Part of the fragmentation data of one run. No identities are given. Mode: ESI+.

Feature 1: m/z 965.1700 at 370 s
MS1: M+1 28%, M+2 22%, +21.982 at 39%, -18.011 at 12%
467.161; 0.67 | 566.934; 0.19 | 728.139; 0.13 | 750.112; 1.00 |
815.945; 0.13 | 843.055; 0.13 | 904.114; 0.38

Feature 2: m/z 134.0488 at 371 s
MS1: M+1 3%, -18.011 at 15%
42.015; 0.03 | 43.018; 0.28 | 44.051; 0.08 | 44.952; 0.03 |
46.029; 0.15 | 48.991; 0.03 | 51.006; 0.08 | 56.023; 0.03 |
56.999; 0.03 | 57.989; 0.03 | 63.092; 0.03 | 64.926; 0.04 |
70.031; 0.28 | 74.027; 1.00 | 75.030; 0.04 | 78.109; 0.03 |
81.009; 0.03 | 88.041; 0.11

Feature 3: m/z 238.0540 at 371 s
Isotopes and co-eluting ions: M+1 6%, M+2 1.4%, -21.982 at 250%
115.039; 0.17 | 120.968; 0.03 | 146.003; 0.02 | 176.998; 0.10 |
195.008; 1.00

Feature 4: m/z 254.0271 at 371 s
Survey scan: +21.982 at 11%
58.053; 0.10 | 70.028; 0.10 | 83.977; 0.10 | 87.047; 0.20 |
88.046; 0.10 | 92.051; 0.10 | 98.089; 0.10 | 115.036; 0.20 |
118.924; 0.20 | 119.088; 0.10 | 120.976; 0.10 | 124.006; 0.20 |
133.030; 0.10 | 136.937; 1.00 | 161.970; 0.50 | 177.000; 0.20 |
192.965; 0.30 | 195.016; 0.50

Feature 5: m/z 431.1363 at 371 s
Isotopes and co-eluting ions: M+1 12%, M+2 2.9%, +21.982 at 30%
44.051; 0.46 | 62.061; 0.27 | 173.025; 0.04 | 198.058; 0.34 |
216.072; 1.00

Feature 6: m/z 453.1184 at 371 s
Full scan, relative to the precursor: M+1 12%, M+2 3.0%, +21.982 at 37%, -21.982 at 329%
176.997; 0.14 | 195.008; 0.58 | 198.058; 0.03 | 216.072; 0.11 |
238.054; 1.00

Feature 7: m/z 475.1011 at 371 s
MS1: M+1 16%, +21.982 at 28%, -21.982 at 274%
167.986; 0.05 | 176.995; 0.05 | 195.012; 0.15 | 198.983; 0.12 |
238.054; 0.22 | 259.242; 0.02 | 260.036; 1.00 | 321.979; 0.02

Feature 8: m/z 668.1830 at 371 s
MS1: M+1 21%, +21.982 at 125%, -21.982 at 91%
195.010; 0.03 | 216.066; 0.04 | 238.052; 1.00 | 260.034; 0.07 |
392.054; 0.09 | 453.113; 0.21 | 475.110; 0.04

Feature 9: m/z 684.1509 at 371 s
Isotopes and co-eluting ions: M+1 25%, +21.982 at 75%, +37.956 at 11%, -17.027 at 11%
210.973; 0.02 | 216.074; 0.02 | 221.094; 0.02 | 238.054; 0.17 |
254.025; 0.10 | 341.027; 0.06 | 346.976; 0.09 | 364.989; 0.03 |
377.032; 0.03 | 382.993; 0.02 | 408.030; 0.38 | 426.047; 0.03 |
429.110; 0.06 | 451.084; 0.03 | 453.116; 0.03 | 469.089; 1.00 |
623.080; 0.03 | 684.144; 0.23

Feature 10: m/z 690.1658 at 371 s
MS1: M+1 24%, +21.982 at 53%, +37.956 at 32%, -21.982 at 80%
238.050; 0.08 | 260.034; 1.00 | 383.051; 0.03 | 414.036; 0.07 |
469.092; 0.06 | 475.098; 0.98 | 497.077; 0.04 | 629.094; 0.03 |
684.133; 0.02 | 690.156; 0.07

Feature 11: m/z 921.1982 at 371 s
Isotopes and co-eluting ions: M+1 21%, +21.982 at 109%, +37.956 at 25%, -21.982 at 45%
260.032; 0.04 | 430.013; 0.02 | 475.104; 0.07 | 491.077; 0.08 |
645.070; 0.03 | 706.131; 1.00 | 921.207; 0.10

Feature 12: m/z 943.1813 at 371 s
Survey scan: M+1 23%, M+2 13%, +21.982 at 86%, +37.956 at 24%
513.058; 0.02 | 667.049; 0.05 | 706.127; 0.06 | 728.112; 1.00 |
882.094; 0.04 | 943.176; 0.29

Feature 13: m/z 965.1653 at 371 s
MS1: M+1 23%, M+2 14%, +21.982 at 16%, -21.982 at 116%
73.969; 0.01 | 80.015; 0.01 | 83.108; 0.01 | 155.895; 0.01 |
156.950; 0.01 | 254.039; 0.01 | 320.211; 0.01 | 377.302; 0.01 |
513.065; 0.01 | 566.937; 0.02 | 667.042; 0.02 | 728.116; 0.07 |
749.200; 0.01 | 750.096; 0.08 | 882.145; 0.01 | 904.110; 0.03 |
943.202; 0.03 | 965.164; 1.00

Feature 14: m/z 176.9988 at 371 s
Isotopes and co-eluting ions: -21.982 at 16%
43.019; 0.17 | 44.023; 0.11 | 46.031; 0.04 | 60.045; 0.06 |
61.051; 0.04 | 70.067; 0.72 | 71.070; 1.00 | 74.024; 0.60 |
75.031; 0.44 | 88.042; 0.50 | 89.043; 0.32 | 97.053; 0.04 |
99.027; 0.04 | 100.012; 0.04 | 113.075; 0.04 | 114.077; 0.18 |
115.061; 0.06 | 117.045; 0.09

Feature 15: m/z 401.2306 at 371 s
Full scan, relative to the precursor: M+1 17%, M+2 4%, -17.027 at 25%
70.069; 0.18 | 71.069; 0.05 | 74.024; 0.08 | 88.041; 0.05 |
89.047; 0.05 | 115.089; 0.13 | 116.074; 0.27 | 130.053; 0.10 |
140.085; 0.08 | 254.016; 0.08 | 255.151; 0.18 | 258.168; 0.08 |
286.159; 0.17 | 304.174; 0.25 | 340.032; 0.08 | 358.039; 0.08 |
383.228; 0.08 | 401.232; 1.00

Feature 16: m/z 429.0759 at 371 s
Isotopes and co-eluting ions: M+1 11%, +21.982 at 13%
46.065; 0.11 | 70.068; 0.17 | 97.993; 0.11 | 112.086; 0.11 |
115.089; 0.11 | 116.073; 0.28 | 170.016; 0.97 | 210.974; 0.28 |
254.028; 0.17 | 267.999; 0.28 | 304.169; 0.17 | 324.025; 0.68 |
332.210; 0.17 | 342.181; 0.23 | 350.014; 0.23 | 368.022; 0.84 |
386.031; 1.00 | 401.229; 0.17

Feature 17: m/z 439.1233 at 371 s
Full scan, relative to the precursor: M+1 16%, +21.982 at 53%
44.050; 0.62 | 62.062; 0.29 | 126.074; 0.15 | 144.084; 0.10 |
173.026; 0.10 | 181.100; 0.10 | 198.060; 0.74 | 216.071; 1.00 |
224.057; 0.26 | 242.063; 0.38 | 268.001; 0.10 | 278.994; 0.15 |
285.129; 0.10 | 335.028; 0.15 | 353.036; 0.32 | 368.024; 0.10 |
386.028; 0.10 | 396.085; 0.10

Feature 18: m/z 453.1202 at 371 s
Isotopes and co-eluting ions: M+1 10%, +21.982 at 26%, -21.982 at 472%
176.997; 0.12 | 195.008; 0.56 | 238.054; 1.00

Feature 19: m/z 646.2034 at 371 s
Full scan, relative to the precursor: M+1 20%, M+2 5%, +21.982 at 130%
62.062; 0.02 | 195.010; 0.16 | 198.058; 0.05 | 216.073; 1.00 |
238.061; 0.11 | 431.133; 0.07

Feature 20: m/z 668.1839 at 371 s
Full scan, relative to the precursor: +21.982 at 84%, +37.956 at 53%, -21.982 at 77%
177.001; 0.02 | 195.006; 0.06 | 216.071; 0.14 | 238.052; 1.00 |
392.046; 0.08 | 410.068; 0.02 | 453.114; 0.24 | 475.108; 0.04 |
492.074; 0.02 | 668.175; 0.07

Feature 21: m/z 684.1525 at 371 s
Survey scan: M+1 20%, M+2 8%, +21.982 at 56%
207.040; 0.03 | 216.075; 0.04 | 238.054; 0.08 | 254.034; 0.08 |
346.971; 0.05 | 364.971; 0.03 | 377.032; 0.04 | 382.994; 0.03 |
408.036; 0.40 | 426.035; 0.04 | 429.104; 0.05 | 451.073; 0.03 |
453.102; 0.03 | 469.080; 1.00 | 623.095; 0.03 | 684.156; 0.16

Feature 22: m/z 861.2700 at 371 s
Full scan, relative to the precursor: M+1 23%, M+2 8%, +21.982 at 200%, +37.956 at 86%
216.066; 0.14 | 408.028; 0.05 | 431.133; 1.00 | 469.086; 0.07 |
646.199; 0.14 | 684.134; 0.03

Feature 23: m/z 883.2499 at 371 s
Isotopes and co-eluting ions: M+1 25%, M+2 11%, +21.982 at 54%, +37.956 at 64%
216.079; 0.02 | 238.048; 0.14 | 431.133; 0.08 | 453.117; 0.99 |
607.107; 0.02 | 646.213; 0.02 | 668.168; 1.00

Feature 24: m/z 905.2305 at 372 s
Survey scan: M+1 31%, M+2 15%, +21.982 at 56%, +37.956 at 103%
238.054; 0.05 | 260.046; 0.02 | 453.120; 0.09 | 475.099; 0.52 |
629.101; 0.03 | 668.164; 0.07 | 690.157; 1.00 | 712.153; 0.03

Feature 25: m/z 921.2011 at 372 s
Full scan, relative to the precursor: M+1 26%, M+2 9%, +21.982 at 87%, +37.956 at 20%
475.099; 0.03 | 491.071; 0.09 | 645.067; 0.02 | 690.146; 0.05 |
706.124; 1.00

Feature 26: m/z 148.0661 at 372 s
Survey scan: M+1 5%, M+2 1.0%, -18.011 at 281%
41.041; 0.07 | 56.052; 0.25 | 84.048; 1.00

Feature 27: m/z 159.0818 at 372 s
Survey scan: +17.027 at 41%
43.056; 0.03 | 56.051; 0.21 | 70.067; 0.33 | 84.046; 1.00

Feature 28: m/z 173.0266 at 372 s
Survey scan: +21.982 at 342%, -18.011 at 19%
41.000; 0.07 | 42.013; 0.06 | 42.909; 0.06 | 43.009; 0.06 |
43.925; 0.06 | 45.034; 0.06 | 55.053; 0.13 | 70.068; 0.60 |
80.978; 0.27 | 82.067; 0.13 | 84.087; 0.13 | 85.060; 0.07 |
85.887; 0.07 | 86.061; 0.07 | 87.106; 0.07 | 98.987; 1.00 |
112.925; 0.13 | 116.074; 0.07

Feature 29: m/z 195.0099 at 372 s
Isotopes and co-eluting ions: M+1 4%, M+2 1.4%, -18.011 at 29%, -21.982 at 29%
45.034; 0.04 | 46.017; 0.02 | 57.073; 0.04 | 70.067; 1.00 |
71.013; 0.02 | 74.023; 0.13 | 86.062; 0.02 | 88.044; 0.10 |
96.045; 0.02 | 113.073; 0.21 | 114.057; 0.04 | 116.038; 0.06 |
123.005; 0.02 | 124.094; 0.02 | 134.042; 0.02 | 148.101; 0.02 |
152.114; 0.02 | 159.082; 0.02

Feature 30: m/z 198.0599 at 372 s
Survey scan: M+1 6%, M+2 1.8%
44.051; 1.00 | 54.991; 0.04 | 68.050; 0.04 | 81.036; 0.14 |
83.057; 0.04 | 84.083; 0.07 | 94.068; 0.04 | 96.998; 0.07 |
98.978; 0.40 | 108.048; 0.04 | 109.029; 0.04 | 110.048; 0.04 |
111.011; 0.04 | 132.967; 0.03 | 134.071; 0.07 | 135.046; 0.04 |
153.066; 0.14 | 160.942; 0.04

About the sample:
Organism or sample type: Homo sapiens
Instrument: ABI Sciex 6600 TripleTOF
Strain: MCF-7
Genotype: wild type
Material: breast cancer cells
Sample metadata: chromatography: Reversed phase; ACQUITY UPLC BEH Amide (100 x 2.1mm,1.7um)
Data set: Untargeted metabolomic profile in control and YEATS4 knockdown MCF-7 cells
